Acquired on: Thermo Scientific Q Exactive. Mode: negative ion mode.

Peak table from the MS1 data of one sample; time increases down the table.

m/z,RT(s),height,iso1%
818.554,271,1.1e5,39
295.086,271,6.7e4,-
181.062,273,3.7e5,9
94.951,273,1.2e5,-
155.947,273,4.8e4,-
258.921,274,1.7e5,-
276.931,274,1.3e5,-
132.929,274,1.2e5,-
173.957,274,1.1e5,16
300.968,274,8.1e4,-
222.990,274,7.0e4,-
174.954,274,6.7e4,-
298.913,274,5.0e4,-
137.027,274,4.1e4,-
130.931,276,2.6e5,-
166.983,276,1.0e5,-
78.986,276,8.2e4,-
257.925,276,4.0e4,-
99.006,277,1.3e5,-
146.082,277,5.2e4,-
100.985,279,5.9e4,-
194.940,280,5.6e4,-
278.000,282,8.7e4,-
313.931,283,5.8e4,-
102.038,283,4.7e4,-
196.994,285,3.2e5,-
235.953,286,3.8e5,-
173.091,286,7.2e4,-
236.953,286,5.0e4,-
250.145,288,4.5e4,-
124.051,291,1.8e5,-
158.124,292,8.1e4,-
159.009,294,7.7e4,-
106.041,294,6.2e4,-
221.030,295,4.8e4,-
205.061,298,1.7e5,12
109.040,304,3.1e5,7
136.040,304,1.5e5,-
193.071,304,6.0e4,-
105.989,304,5.7e4,-
105.038,305,1.1e5,-
119.035,305,4.2e4,-
95.010,307,8.8e4,-
247.120,308,9.6e4,-
94.951,310,1.1e5,-
157.997,310,8.5e4,-
110.025,311,1.1e5,-
146.908,313,3.1e5,-
138.019,313,3.0e5,7
176.983,313,7.0e4,-
184.061,313,4.9e4,-
115.003,313,4.2e4,-
215.837,314,8.9e4,-
147.066,314,8.8e4,-
156.991,314,4.9e4,-
148.906,316,1.4e5,-
86.025,316,1.3e5,-
221.104,316,1.1e5,-
149.944,316,7.4e4,-
147.032,316,5.9e4,-
224.165,316,5.3e4,-
335.125,317,1.7e5,21
147.946,317,1.5e5,-
209.045,317,1.5e5,10
283.083,317,1.0e5,-
94.951,317,8.3e4,-
242.176,317,5.5e4,-
226.801,317,5.2e4,-
305.114,317,4.8e4,-
217.836,317,4.2e4,-
224.803,322,1.2e5,-
146.966,322,1.2e5,-
125.899,323,1.8e5,-
119.947,323,1.3e5,-
74.962,323,5.0e4,-
210.931,324,3.3e5,-
158.124,324,7.9e4,-
286.912,324,6.3e4,-
121.944,324,4.6e4,-
209.934,326,7.7e4,-
371.101,326,4.7e4,-
221.034,327,3.0e5,-
250.981,327,2.3e5,-
206.082,329,7.5e4,-
252.978,329,7.3e4,-
167.836,330,2.8e5,-
312.908,330,1.4e5,20
346.090,330,5.7e4,-
329.152,332,3.2e5,16
219.175,332,2.9e5,17
223.029,332,1.9e5,-
225.026,332,1.5e5,-
327.077,332,1.3e5,-
137.986,332,7.1e4,-
234.048,332,5.6e4,-
125.035,332,5.4e4,-
150.886,332,4.7e4,-
240.054,332,4.7e4,-
246.056,332,4.6e4,-
128.999,333,3.5e5,-
203.034,333,2.5e5,-
171.832,333,9.1e4,-
205.031,333,6.7e4,-
275.981,333,5.9e4,-
227.023,333,5.3e4,-
323.011,333,5.0e4,-
210.033,333,4.7e4,-
152.883,333,4.4e4,-
212.031,333,4.4e4,-
337.071,333,4.1e4,-
276.978,335,2.7e5,13
169.833,335,2.4e5,-
207.047,335,6.4e4,-
171.830,335,4.3e4,-
173.004,336,3.5e5,-
171.056,336,2.4e5,-
130.996,336,2.1e5,-
136.891,336,1.9e5,-
135.894,336,6.9e4,-
97.965,336,5.2e4,-
144.035,338,1.1e5,-
220.971,338,3.9e4,-
116.004,339,1.8e5,-
329.922,339,9.6e4,-
146.032,339,7.3e4,-
110.899,339,5.1e4,-
174.964,339,4.9e4,-
118.001,342,1.2e5,-
123.949,342,9.8e4,-
169.007,342,8.4e4,-
214.027,342,4.6e4,-
160.867,344,8.5e4,-
158.126,345,4.4e4,-
158.871,347,1.5e5,-
123.949,351,1.7e5,-
171.004,351,8.4e4,-
172.048,351,4.2e4,-
162.866,351,4.1e4,-
224.007,353,1.3e5,-
170.051,353,7.0e4,-
160.869,353,4.1e4,-
226.004,354,5.8e4,-
222.010,357,9.1e4,-
235.120,357,4.3e4,-
301.107,360,1.1e5,19
123.949,363,2.7e5,-
335.125,368,9.2e4,16
236.033,368,6.0e4,-
371.101,368,5.6e4,-
125.946,372,2.9e5,-
106.041,378,1.1e5,-
329.483,380,4.4e5,-
125.946,383,3.3e5,-
123.949,386,3.8e5,-
168.137,391,1.8e5,-
173.072,391,1.1e5,-
170.070,393,1.3e5,-
149.997,393,8.2e4,-
345.126,393,5.0e4,-
167.997,394,2.6e5,8
121.053,394,9.4e4,-
151.062,396,7.6e4,-
227.087,397,1.5e5,-
183.069,397,4.0e4,-
169.063,399,8.3e4,-
120.045,399,5.1e4,-
108.045,400,1.9e5,-
221.154,401,1.4e5,17
203.042,401,1.1e5,-
123.064,401,6.2e4,-
203.950,401,5.5e4,-
343.498,401,4.2e4,-
205.046,403,4.2e5,-
242.078,403,5.9e4,-
567.997,403,4.5e4,-
841.000,403,4.1e4,-
143.028,403,4.0e4,-
136.040,404,6.2e4,-
220.147,404,5.8e4,-
782.006,404,5.1e4,-
236.105,406,2.3e5,-
360.120,406,5.2e4,-
89.035,406,4.6e4,-
158.126,406,4.2e4,-
211.036,407,9.2e4,-
183.041,407,5.0e4,-
766.003,407,4.1e4,-
74.024,409,3.1e5,-
89.043,409,1.6e5,-
189.036,409,6.5e4,-
213.051,411,1.3e5,-
218.933,411,1.2e5,-
220.929,411,3.9e4,-
182.057,413,9.3e4,-
135.048,413,5.9e4,-
92.034,414,3.9e5,-
121.032,414,2.2e5,-
117.038,416,6.5e4,-
242.042,416,4.1e4,-
325.008,417,4.2e4,-
